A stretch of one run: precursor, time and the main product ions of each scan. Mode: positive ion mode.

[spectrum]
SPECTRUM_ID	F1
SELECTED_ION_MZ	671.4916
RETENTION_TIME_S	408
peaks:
111.114|36
131.071|38
133.125|43
212.104|40
227.159|63
257.246|37
283.186|42
287.801|46
301.291|39
309.187|52
321.136|39
327.232|49
345.318|54
353.216|39
385.250|41
395.062|37
396.811|36
406.175|57
514.816|37
657.384|42
668.977|60
671.485|100

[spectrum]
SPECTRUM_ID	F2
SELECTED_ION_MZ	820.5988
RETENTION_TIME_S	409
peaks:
133.086|44
193.095|35
213.229|43
305.118|41
354.170|43
365.133|41
399.297|29
400.192|50
431.233|51
501.262|35
545.284|34
560.767|32
635.695|47
676.864|30
685.362|37
696.020|31
698.897|30
752.776|30
761.078|34
801.465|34
801.932|40
820.595|100

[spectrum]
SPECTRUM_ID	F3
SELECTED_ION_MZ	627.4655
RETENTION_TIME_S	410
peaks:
89.060|47
117.089|41
131.074|59
133.089|44
134.090|60
169.194|39
180.915|42
197.057|43
205.147|42
257.251|46
283.172|39
285.012|38
301.221|47
301.272|46
310.188|38
313.220|60
345.304|40
356.906|55
413.200|46
459.284|52
555.175|40
627.460|100

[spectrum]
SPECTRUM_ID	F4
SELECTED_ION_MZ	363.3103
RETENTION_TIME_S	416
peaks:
89.064|43
99.122|42
100.116|40
107.069|37
115.949|29
117.089|24
133.084|84
169.197|34
176.974|43
177.114|34
187.147|28
195.119|100
217.136|32
240.034|38
256.861|34
257.244|36
260.080|37
265.892|26
289.131|26
294.943|35
331.833|14
361.215|28

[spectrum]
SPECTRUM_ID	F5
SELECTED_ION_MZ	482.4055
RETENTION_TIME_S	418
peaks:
83.049|26
89.062|31
111.078|18
129.051|19
133.085|100
141.168|26
150.067|27
177.109|20
183.147|24
220.961|19
283.174|31
287.157|22
346.894|24
353.052|21
384.739|24
393.235|29
427.210|20
465.375|48
465.452|22
466.380|59
466.422|21
468.859|21

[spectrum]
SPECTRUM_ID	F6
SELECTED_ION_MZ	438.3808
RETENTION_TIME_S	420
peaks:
102.087|47
133.088|74
151.111|22
221.136|33
239.149|63
240.156|72
246.945|20
271.274|43
290.932|26
306.850|39
324.111|25
349.825|33
359.223|25
376.895|29
420.877|41
421.349|100
422.350|49
423.348|23
424.142|17
425.998|28
431.295|15
438.384|59

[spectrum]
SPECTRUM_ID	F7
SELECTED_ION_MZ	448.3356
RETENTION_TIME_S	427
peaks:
82.991|100
203.181|44
215.126|43
247.114|41
258.997|47
271.267|27
297.832|40
340.201|52
347.371|44
349.241|25
349.330|35
351.705|42
354.256|38
356.928|51
364.350|43
369.297|63
369.350|33
370.308|46
386.976|27
402.130|29
440.346|41
442.300|76

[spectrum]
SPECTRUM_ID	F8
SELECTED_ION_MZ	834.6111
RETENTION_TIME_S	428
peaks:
131.070|37
226.944|30
238.847|39
335.223|38
356.200|28
425.227|30
495.285|34
537.048|43
543.128|30
560.951|32
570.340|30
630.818|32
647.149|31
741.750|31
791.065|35
797.906|39
808.207|33
817.425|41
817.493|32
817.588|32
832.615|38
834.612|100

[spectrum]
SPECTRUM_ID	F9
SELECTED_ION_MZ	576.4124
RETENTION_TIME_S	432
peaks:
140.076|14
149.152|13
153.089|13
163.073|12
175.143|11
184.980|19
197.221|9
251.158|10
315.168|11
320.271|11
332.296|9
337.106|11
397.347|19
412.485|10
421.170|11
509.092|11
509.251|10
546.282|11
556.450|10
574.480|12
574.787|12
576.419|100

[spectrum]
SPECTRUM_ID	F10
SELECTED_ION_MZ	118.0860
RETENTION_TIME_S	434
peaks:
118.035|10
118.087|100

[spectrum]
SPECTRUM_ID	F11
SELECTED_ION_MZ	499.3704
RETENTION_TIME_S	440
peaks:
89.059|60
127.152|38
133.084|100
230.156|40
252.174|49
254.140|47
265.174|41
294.680|43
327.760|41
333.184|42
363.281|38
384.739|82
392.752|43
393.239|44
395.214|39
481.255|39
482.372|52
490.855|67
491.356|83
491.858|58
493.821|38
497.364|46

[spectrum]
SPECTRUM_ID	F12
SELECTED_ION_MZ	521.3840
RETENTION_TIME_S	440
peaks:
85.105|46
102.073|53
107.084|43
112.122|42
133.087|100
226.949|43
243.149|43
295.688|55
308.223|44
326.904|45
371.795|54
373.211|52
406.245|47
415.276|45
416.252|44
426.909|52
429.283|42
498.497|47
512.871|67
513.379|62
513.887|45
521.384|67

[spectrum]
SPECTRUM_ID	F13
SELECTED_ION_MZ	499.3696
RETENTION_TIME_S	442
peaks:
89.060|47
102.065|53
117.093|50
133.084|100
177.113|72
206.065|43
243.152|52
306.742|47
330.252|40
333.185|53
349.773|44
365.146|58
385.236|41
392.742|43
441.273|44
461.135|44
479.395|44
491.351|56
491.858|49
492.343|48
493.336|39
499.371|42

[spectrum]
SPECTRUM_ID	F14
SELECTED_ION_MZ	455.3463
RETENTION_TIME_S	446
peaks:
124.078|79
135.013|74
144.081|81
161.114|70
166.090|77
175.099|69
177.120|70
208.128|83
239.170|80
240.151|90
276.154|90
287.228|74
305.180|80
313.195|74
326.710|70
409.338|88
436.363|84
447.323|88
449.816|73
453.246|71
453.361|100
455.340|67

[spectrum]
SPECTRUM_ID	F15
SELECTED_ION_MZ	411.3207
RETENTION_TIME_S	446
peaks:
80.948|41
99.122|41
133.084|100
151.994|48
155.093|42
156.189|60
167.026|50
177.112|47
193.971|44
228.894|52
232.130|58
244.906|40
262.825|47
296.684|62
307.672|59
311.288|47
327.192|41
362.868|48
391.247|52
402.809|51
403.291|67
405.289|48

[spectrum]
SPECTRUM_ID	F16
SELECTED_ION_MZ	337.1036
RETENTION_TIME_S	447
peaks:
140.067|35
161.104|48
191.903|41
198.040|39
204.865|9
243.937|29
281.182|29
301.283|33
309.820|29
311.162|4
311.186|34
319.293|22
337.101|100

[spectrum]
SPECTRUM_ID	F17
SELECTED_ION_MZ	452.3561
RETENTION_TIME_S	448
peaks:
89.061|53
133.089|60
134.086|48
177.112|100
231.007|56
239.004|37
239.147|39
254.065|35
256.970|39
265.199|43
273.179|43
293.154|43
304.302|50
312.889|48
340.214|37
353.015|38
354.387|45
407.341|51
408.345|47
433.366|36
436.377|42
447.340|48

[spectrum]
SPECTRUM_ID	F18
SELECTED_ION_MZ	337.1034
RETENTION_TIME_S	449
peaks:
132.979|30
134.999|30
156.885|28
187.150|26
211.112|10
267.993|4
270.976|25
284.049|34
293.252|17
293.688|15
319.332|22
321.314|24
337.104|100

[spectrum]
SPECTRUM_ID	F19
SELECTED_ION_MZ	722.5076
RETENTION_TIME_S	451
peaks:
127.150|19
177.122|20
217.139|19
239.154|11
258.827|11
262.924|13
293.225|13
294.830|12
299.078|19
411.900|15
454.991|13
455.703|12
472.732|18
484.102|17
516.169|11
541.073|13
601.972|11
654.431|17
718.538|16
719.825|16
720.241|21
722.508|100

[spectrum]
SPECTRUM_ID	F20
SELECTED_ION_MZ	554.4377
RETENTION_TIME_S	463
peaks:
89.060|92
114.099|68
133.084|73
167.106|67
177.130|76
196.070|67
211.239|70
218.895|68
221.142|86
250.825|100
304.948|76
327.199|80
348.187|70
348.870|67
351.996|76
471.368|70
509.398|68
533.172|74
537.399|85
537.440|94
538.435|86
551.177|80

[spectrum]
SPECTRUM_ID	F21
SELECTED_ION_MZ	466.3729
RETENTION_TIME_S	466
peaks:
113.130|62
127.141|57
133.086|53
151.094|96
157.120|51
183.208|46
184.891|45
217.192|53
221.136|61
238.233|58
239.149|81
247.248|44
335.981|52
352.847|66
410.316|48
421.353|50
422.403|54
424.346|50
426.836|45
446.752|51
449.381|75
466.376|100

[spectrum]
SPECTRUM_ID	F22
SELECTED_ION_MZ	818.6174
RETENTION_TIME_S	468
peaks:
113.135|28
133.089|25
134.097|16
177.106|20
200.955|19
211.254|19
273.272|15
309.285|23
311.144|18
375.819|16
418.812|21
425.830|16
467.311|17
482.202|19
636.187|15
652.587|18
661.591|14
693.494|19
703.450|15
766.809|21
801.572|15
818.614|100

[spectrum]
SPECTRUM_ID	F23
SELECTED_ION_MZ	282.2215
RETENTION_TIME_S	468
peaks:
134.095|7
170.100|12
201.079|5
208.883|4
209.187|5
210.128|8
211.127|9
248.247|7
260.885|11
261.161|14
265.244|9
278.893|12
282.220|100

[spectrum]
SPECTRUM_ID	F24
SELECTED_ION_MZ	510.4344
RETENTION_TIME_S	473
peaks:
89.057|25
114.135|16
133.085|77
134.087|13
155.172|13
177.113|33
195.121|23
211.238|11
217.198|13
239.151|13
283.176|54
284.181|25
285.180|14
299.295|13
320.980|11
376.332|14
407.775|14
465.281|15
493.409|94
494.411|27
495.475|13
510.435|100

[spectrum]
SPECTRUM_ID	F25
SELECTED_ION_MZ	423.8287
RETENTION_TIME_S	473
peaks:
101.095|31
114.997|37
115.110|61
117.091|79
133.082|34
151.099|41
173.149|51
175.133|32
184.883|29
196.123|31
197.135|31
203.168|29
227.234|34
232.194|31
243.137|40
250.208|34
257.247|35
315.278|32
331.283|35
351.269|45
405.357|100
406.368|52

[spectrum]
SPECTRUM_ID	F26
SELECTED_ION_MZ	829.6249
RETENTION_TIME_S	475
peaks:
115.111|68
116.123|20
117.088|40
173.152|100
174.162|33
175.137|36
231.194|75
232.187|20
234.173|20
249.199|51
291.214|20
293.900|19
313.199|22
350.260|24
395.845|23
407.322|22
537.362|25
695.952|25
697.337|20
825.976|30
827.964|33
829.629|51

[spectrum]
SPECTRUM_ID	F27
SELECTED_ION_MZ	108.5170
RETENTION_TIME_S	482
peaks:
98.015|100
99.510|47
100.507|57

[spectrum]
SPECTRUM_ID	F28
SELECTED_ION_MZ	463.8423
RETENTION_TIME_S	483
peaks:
82.986|57
89.060|81
100.082|77
115.112|100
116.114|65
127.152|57
133.086|58
153.165|64
173.156|76
182.891|97
183.207|65
184.894|70
185.138|77
204.061|66
214.159|66
231.195|57
269.718|64
283.209|60
343.312|65
445.330|72
448.391|71
449.391|77

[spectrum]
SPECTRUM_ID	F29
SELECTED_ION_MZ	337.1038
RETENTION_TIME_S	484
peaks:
80.956|4
140.060|31
319.326|30
321.261|28
335.180|28
337.105|100

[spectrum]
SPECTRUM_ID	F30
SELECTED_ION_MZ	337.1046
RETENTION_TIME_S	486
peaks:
90.974|34
191.015|29
198.183|21
199.102|24
269.956|22
293.191|24
310.069|26
313.811|4
337.108|100

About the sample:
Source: Homo sapiens
Acquired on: maXis
Sample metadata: time: week 9; material: skin swab, Armpit; clinical group: healthy; treatment: personal products resumed; method: C18 positive ESI, maXis Q-TOF
Title: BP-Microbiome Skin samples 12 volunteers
